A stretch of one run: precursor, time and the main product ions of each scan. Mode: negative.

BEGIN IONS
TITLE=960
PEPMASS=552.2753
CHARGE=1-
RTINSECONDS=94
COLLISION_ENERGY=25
78.958 64
108.889 59
140.011 243
196.039 117
213.803 155
213.825 50
224.068 88
229.196 68
242.044 288
267.234 624
283.244 566
327.234 999
492.314 223
552.276 130
END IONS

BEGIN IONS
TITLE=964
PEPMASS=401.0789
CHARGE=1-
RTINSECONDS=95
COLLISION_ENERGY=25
82.987 134
112.985 500
215.857 203
313.099 688
331.110 999
357.090 859
375.256 124
END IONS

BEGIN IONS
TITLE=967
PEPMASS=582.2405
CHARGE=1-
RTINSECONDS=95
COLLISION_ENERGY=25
174.956 999
238.987 443
242.944 680
310.934 377
327.234 564
329.249 709
524.278 796
END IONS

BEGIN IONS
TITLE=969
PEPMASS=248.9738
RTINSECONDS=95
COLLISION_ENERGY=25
112.985 738
180.912 112
180.924 58
248.974 999
END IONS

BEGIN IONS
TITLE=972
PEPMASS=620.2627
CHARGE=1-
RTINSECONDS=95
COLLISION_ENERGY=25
96.959 999
112.985 638
301.905 759
303.234 771
327.233 534
END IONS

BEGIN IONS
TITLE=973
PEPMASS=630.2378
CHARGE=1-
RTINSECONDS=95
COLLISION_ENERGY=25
75.923 136
158.820 136
298.003 505
423.163 250
469.007 142
534.403 156
584.233 999
584.324 152
END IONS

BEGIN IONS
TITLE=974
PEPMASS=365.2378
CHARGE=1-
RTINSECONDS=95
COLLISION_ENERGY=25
85.988 65
86.004 72
94.968 77
136.961 102
160.976 102
166.924 115
174.956 195
286.304 89
297.243 110
365.238 999
END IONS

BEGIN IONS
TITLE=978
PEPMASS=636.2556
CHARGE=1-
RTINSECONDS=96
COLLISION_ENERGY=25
196.039 282
258.909 109
303.234 789
492.532 126
500.281 999
568.258 277
END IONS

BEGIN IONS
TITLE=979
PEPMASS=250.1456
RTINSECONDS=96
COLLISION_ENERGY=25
89.952 12
103.920 28
112.985 28
113.988 35
131.095 13
174.089 13
204.979 16
215.184 28
250.146 999
END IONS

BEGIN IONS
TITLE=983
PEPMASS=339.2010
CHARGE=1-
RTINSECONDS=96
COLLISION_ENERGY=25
78.967 11
235.248 11
301.911 17
339.201 999
END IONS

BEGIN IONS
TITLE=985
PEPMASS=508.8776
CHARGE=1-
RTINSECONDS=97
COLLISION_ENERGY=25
152.996 140
174.956 122
227.033 58
281.250 999
304.915 324
END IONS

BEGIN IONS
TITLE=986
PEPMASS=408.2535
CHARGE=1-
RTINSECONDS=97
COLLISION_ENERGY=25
78.958 41
174.956 45
196.038 216
213.783 105
213.808 85
234.879 44
278.915 56
301.949 75
408.253 999
END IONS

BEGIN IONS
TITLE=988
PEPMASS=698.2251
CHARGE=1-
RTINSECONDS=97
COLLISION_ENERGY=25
127.111 184
215.911 273
325.998 222
433.193 233
584.233 999
593.131 203
END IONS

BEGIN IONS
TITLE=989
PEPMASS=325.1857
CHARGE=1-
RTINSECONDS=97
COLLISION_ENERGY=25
97.058 56
99.896 52
126.904 61
146.960 54
174.956 186
188.950 66
189.009 124
325.184 999
END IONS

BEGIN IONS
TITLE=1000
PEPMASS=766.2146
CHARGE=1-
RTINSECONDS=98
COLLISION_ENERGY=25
214.091 976
214.115 999
364.153 492
538.765 457
584.234 795
END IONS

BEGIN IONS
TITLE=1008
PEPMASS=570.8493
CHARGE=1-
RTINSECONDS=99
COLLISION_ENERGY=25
145.113 120
174.955 262
304.915 999
401.414 155
434.874 373
495.835 147
END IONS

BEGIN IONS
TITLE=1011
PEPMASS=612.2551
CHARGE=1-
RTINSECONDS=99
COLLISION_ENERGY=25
90.906 374
137.847 381
152.996 737
279.233 532
301.946 507
408.874 513
544.265 999
597.552 408
END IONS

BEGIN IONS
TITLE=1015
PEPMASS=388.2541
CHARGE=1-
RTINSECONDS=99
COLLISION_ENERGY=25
162.037 11
174.956 67
193.944 11
197.933 11
213.788 37
388.254 999
END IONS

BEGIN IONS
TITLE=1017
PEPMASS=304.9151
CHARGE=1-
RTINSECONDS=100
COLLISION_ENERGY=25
146.961 165
174.956 999
END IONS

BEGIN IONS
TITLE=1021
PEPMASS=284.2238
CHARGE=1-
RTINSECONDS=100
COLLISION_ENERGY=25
129.935 48
135.918 48
148.957 60
184.141 44
213.820 137
213.841 64
238.015 301
284.224 999
END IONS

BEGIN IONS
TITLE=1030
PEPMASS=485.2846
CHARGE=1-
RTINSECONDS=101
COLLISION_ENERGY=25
83.506 24
113.218 24
120.885 20
208.307 22
213.717 84
280.919 34
485.285 999
END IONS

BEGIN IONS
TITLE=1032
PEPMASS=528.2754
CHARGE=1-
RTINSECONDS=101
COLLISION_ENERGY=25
190.805 116
215.081 177
285.110 106
303.234 999
331.258 143
442.904 101
485.497 107
END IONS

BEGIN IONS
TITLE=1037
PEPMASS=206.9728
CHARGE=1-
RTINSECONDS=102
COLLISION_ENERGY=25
118.992 142
162.983 999
206.973 517
END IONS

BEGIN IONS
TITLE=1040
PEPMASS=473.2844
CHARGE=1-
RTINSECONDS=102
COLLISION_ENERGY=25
147.885 9
174.956 10
220.236 7
224.955 7
226.159 8
278.918 8
473.284 999
END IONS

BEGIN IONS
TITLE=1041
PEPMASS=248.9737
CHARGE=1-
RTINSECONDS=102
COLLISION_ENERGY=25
112.985 739
180.912 108
180.923 70
248.974 999
END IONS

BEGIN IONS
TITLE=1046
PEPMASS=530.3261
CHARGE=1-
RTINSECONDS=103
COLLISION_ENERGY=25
174.956 91
224.070 108
242.944 46
255.234 81
305.249 999
530.331 186
END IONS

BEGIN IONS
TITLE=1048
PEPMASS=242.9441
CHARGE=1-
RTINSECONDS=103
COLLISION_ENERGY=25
146.961 250
174.956 999
END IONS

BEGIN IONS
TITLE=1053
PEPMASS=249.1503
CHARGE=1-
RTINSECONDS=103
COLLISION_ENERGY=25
112.985 999
180.912 163
180.923 93
249.150 527
END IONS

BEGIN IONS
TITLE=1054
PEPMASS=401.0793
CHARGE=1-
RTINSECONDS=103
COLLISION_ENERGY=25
112.985 716
123.873 98
174.957 142
180.973 145
206.914 112
248.903 142
264.940 111
301.910 138
313.100 359
331.110 999
333.003 110
357.088 782
END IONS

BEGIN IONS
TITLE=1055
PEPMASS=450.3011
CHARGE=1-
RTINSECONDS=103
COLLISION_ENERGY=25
78.958 66
113.144 49
157.945 45
174.956 89
224.069 241
232.919 46
253.219 233
301.112 51
358.672 50
376.325 44
450.302 999
END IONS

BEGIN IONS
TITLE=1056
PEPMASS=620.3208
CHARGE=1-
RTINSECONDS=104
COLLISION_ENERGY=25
112.985 999
137.053 185
204.779 214
216.244 273
348.911 225
451.917 235
END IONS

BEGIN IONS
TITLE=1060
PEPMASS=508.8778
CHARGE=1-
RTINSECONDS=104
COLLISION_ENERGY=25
152.996 95
174.956 459
175.004 46
213.749 110
227.034 43
281.250 759
301.904 47
304.915 999
476.496 43
END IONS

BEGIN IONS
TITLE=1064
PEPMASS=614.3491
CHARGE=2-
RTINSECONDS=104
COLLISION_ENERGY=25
111.603 122
209.648 139
215.969 276
230.540 185
252.100 150
329.250 635
342.894 201
554.328 999
887.493 155
1078.229 181
END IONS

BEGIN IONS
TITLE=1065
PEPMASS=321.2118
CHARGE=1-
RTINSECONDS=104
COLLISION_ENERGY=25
96.959 43
146.938 56
146.961 133
174.956 675
191.946 71
321.212 999
END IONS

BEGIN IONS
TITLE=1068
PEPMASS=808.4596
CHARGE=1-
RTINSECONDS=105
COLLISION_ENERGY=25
148.020 309
148.938 284
161.113 273
255.234 794
311.162 939
453.122 314
749.391 403
808.459 999
END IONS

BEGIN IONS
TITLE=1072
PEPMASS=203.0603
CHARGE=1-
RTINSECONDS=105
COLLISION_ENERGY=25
114.938 87
118.966 95
156.999 84
158.998 52
161.013 999
203.061 226
END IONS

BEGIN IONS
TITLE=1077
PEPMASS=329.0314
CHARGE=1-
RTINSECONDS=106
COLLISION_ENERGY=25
80.944 100
83.051 105
90.933 351
146.923 522
146.961 141
174.956 948
192.930 314
197.061 999
241.051 912
285.040 550
301.903 175
312.264 109
END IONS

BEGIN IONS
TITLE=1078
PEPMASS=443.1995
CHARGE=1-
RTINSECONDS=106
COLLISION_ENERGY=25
102.956 999
174.955 753
215.020 530
365.750 454
END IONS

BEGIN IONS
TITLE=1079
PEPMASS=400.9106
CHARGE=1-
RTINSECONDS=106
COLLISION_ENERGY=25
112.985 598
176.998 157
180.973 248
264.876 188
264.938 195
313.100 423
331.110 999
332.864 183
357.090 787
END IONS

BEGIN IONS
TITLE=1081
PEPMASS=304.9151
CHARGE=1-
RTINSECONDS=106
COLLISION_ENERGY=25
146.961 172
174.956 999
END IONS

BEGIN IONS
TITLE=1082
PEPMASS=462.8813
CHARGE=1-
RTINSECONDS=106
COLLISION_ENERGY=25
105.880 136
126.037 155
174.956 999
190.929 443
242.945 370
288.744 167
339.395 178
442.887 162
END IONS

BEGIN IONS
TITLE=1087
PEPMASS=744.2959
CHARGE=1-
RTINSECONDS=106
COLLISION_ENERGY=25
112.102 123
112.985 999
149.916 148
180.972 162
214.070 269
214.092 275
278.920 149
297.070 140
301.944 166
390.248 136
539.129 152
END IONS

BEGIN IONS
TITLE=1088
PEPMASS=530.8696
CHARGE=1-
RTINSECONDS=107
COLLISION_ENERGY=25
137.077 150
174.956 845
190.929 221
215.954 208
242.944 446
258.931 166
305.252 691
306.253 999
436.935 181
438.343 172
484.832 222
END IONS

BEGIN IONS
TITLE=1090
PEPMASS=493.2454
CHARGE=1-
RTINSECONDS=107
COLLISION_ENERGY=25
174.956 412
189.171 114
217.954 144
224.132 485
225.049 847
267.234 202
268.237 545
278.919 133
288.938 453
335.156 672
349.160 178
465.248 144
493.243 999
END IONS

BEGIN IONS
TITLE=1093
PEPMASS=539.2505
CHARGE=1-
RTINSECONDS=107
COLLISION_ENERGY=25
215.257 376
222.997 213
255.236 315
335.159 320
493.243 999
END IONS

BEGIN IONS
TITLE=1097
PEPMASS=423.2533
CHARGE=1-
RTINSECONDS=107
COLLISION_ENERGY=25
167.012 97
174.955 79
215.137 90
215.157 115
218.983 369
255.234 999
349.066 78
END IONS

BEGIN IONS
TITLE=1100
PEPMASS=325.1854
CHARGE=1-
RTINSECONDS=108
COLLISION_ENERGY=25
84.046 50
108.923 58
126.904 69
134.891 47
144.944 57
146.961 141
154.139 50
174.956 167
188.949 89
189.008 233
216.121 77
325.184 999
END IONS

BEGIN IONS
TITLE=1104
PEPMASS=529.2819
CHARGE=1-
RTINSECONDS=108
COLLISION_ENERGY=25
120.387 351
141.672 355
193.500 382
214.629 999
274.781 376
301.944 498
333.507 505
END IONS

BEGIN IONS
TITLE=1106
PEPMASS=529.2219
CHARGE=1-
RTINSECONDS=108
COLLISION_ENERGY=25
213.910 999
262.939 285
END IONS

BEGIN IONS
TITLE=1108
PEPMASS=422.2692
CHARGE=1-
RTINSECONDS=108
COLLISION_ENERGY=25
196.038 157
204.841 62
218.982 132
422.269 999
END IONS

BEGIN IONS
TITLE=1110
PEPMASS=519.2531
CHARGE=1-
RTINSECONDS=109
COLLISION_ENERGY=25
88.926 395
174.956 659
301.947 999
340.188 467
351.382 446
418.775 409
END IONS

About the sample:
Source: Homo sapiens
Mass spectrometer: ABI Sciex 6600 TripleTOF
Study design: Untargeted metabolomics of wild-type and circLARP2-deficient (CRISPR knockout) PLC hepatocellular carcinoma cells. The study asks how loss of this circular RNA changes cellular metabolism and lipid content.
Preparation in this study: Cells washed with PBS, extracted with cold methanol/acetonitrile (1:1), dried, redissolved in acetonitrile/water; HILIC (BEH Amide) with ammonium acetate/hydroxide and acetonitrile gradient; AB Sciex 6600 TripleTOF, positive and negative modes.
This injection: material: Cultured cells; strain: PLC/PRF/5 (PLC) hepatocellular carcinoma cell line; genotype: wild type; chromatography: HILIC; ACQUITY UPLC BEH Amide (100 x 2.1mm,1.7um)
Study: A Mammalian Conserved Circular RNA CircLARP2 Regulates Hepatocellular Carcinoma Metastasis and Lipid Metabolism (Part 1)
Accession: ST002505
